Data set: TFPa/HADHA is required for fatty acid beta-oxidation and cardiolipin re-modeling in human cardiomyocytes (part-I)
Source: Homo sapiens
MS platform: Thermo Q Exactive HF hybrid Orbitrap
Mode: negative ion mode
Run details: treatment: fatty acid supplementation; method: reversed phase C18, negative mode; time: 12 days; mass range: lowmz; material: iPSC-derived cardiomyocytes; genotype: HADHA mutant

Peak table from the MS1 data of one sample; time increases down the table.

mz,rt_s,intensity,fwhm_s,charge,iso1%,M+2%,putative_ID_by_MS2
489.213,30,3.6e6,2,1,31,-,
475.198,30,2.2e6,3,1,21,-,
112.984,30,1.8e6,4,-,-,-,
608.142,30,1.6e6,2,-,-,-,
377.273,30,1.6e6,5,1,22,-,
429.080,32,8.2e6,2,1,28,4,
339.265,32,1.4e7,2,1,21,2,
158.975,33,1.6e6,6,-,-,-,
277.181,35,1.9e6,2,1,18,-,
265.148,36,3.9e6,2,1,13,5,
116.927,36,2.1e6,3,-,-,-,
132.029,39,3.9e6,4,1,5,-,
315.254,39,2.2e6,2,-,-,-,
339.145,39,1.9e6,2,-,-,-,
131.045,39,1.7e6,2,-,-,-,
473.218,40,6.6e8,2,1,29,5,
459.202,40,2.0e8,2,1,28,5,
449.174,40,1.0e8,2,1,26,28,
391.289,40,1.8e7,2,1,25,2,
146.045,40,1.4e7,3,1,6,-,
827.402,40,1.3e7,2,1,59,17,
377.273,40,1.2e7,3,1,23,-,
118.304,40,7.0e6,2,-,-,-,
279.124,40,6.7e6,2,1,17,-,
413.197,40,5.0e6,2,1,24,-,
173.103,40,4.1e6,2,-,-,-,
118.307,40,3.5e6,2,-,-,-,
145.061,40,2.7e6,2,-,-,-,
145.097,40,2.7e6,2,-,-,-,
114.800,40,2.3e6,2,-,-,-,
476.193,40,2.1e6,3,1,24,-,
118.555,40,2.0e6,2,-,-,-,
128.034,40,1.8e6,3,-,-,-,
154.061,40,1.8e6,3,-,-,-,
168.027,40,1.5e6,3,-,-,-,
311.169,40,7.6e7,2,1,19,4,C17H27O3S-
116.927,40,4.1e6,4,-,-,-,
174.040,40,2.4e6,4,-,-,-,
100.932,40,2.0e6,4,-,-,-,
619.289,40,2.0e6,1,-,-,-,
367.244,40,1.6e6,4,-,-,-,
431.184,41,6.7e6,1,1,20,-,
445.200,41,5.5e6,2,1,29,-,
293.212,41,1.5e6,1,-,-,-,
421.155,41,6.6e6,2,1,22,30,
448.174,41,3.0e6,2,-,-,-,
309.174,41,2.3e6,1,-,-,-,
158.974,42,2.8e6,7,-,-,-,
273.092,42,1.8e6,2,-,-,-,
239.158,43,2.9e6,2,-,-,-,
299.180,43,1.5e6,2,-,-,-,
325.184,43,1.8e7,2,1,20,4,C18H29O3S-
339.200,43,3.3e6,2,-,-,-,
293.179,43,3.1e6,2,-,-,-,
271.228,43,2.9e6,2,1,18,-,
133.013,43,1.7e6,7,1,5,-,
146.965,45,1.6e6,11,-,-,-,
141.016,53,3.6e6,3,-,-,-,
146.965,56,1.6e6,8,-,-,-,
339.200,60,2.0e6,4,1,21,3,
500.279,61,2.2e6,4,1,30,5,
141.016,65,3.8e6,8,-,-,-,
146.965,67,1.5e6,8,-,-,-,
158.974,67,1.7e6,5,-,-,-,
141.016,69,3.8e6,8,-,-,-,
528.273,70,2.7e6,4,1,31,6,
158.974,70,2.0e6,8,-,-,-,
464.278,72,1.2e7,4,1,23,4,
251.202,75,1.7e6,4,1,19,-,
205.159,79,7.3e6,4,1,14,1,
301.217,80,1.5e6,4,1,24,-,
599.321,80,1.5e6,5,1,33,5,LPI 18:0; C27H53O12P [M-H]-
554.346,80,7.3e6,4,1,29,6,
540.331,80,1.7e6,4,1,29,5,
281.249,85,2.5e6,5,1,23,2,
227.201,87,6.5e6,4,1,15,1,
327.233,91,3.4e6,4,1,25,3,C22H31O2-
158.974,92,2.2e6,21,-,-,-,
436.283,94,4.7e6,4,1,22,4,C21H43NO6P-
146.965,98,1.5e6,18,-,-,-,
253.217,98,4.3e6,4,1,18,2,
568.362,99,8.4e6,4,1,30,6,
554.347,99,2.2e6,4,1,28,6,
462.299,103,2.1e6,5,1,25,5,C23H45NO6P-
303.233,103,8.1e7,4,1,22,3,C20H31O2-
279.233,110,1.4e7,4,1,19,2,
146.965,111,1.7e6,21,-,-,-,
437.291,114,4.6e6,3,1,25,4,
329.249,114,3.9e6,7,1,28,4,
423.275,114,1.8e6,3,1,29,5,
141.016,122,3.7e6,4,-,-,-,
582.378,124,8.0e6,4,1,31,6,LPC 18:0; C26H54NO7P [M+CH3COO]-
568.362,124,2.0e6,3,1,32,7,
480.310,126,6.1e6,3,1,27,4,
305.249,127,5.8e6,4,1,21,3,
146.965,131,1.6e6,7,-,-,-,
258.252,133,6.2e7,3,1,17,1,
100.932,133,2.1e6,8,-,-,-,
146.965,133,1.6e6,14,-,-,-,
255.233,134,2.0e8,4,1,17,1,
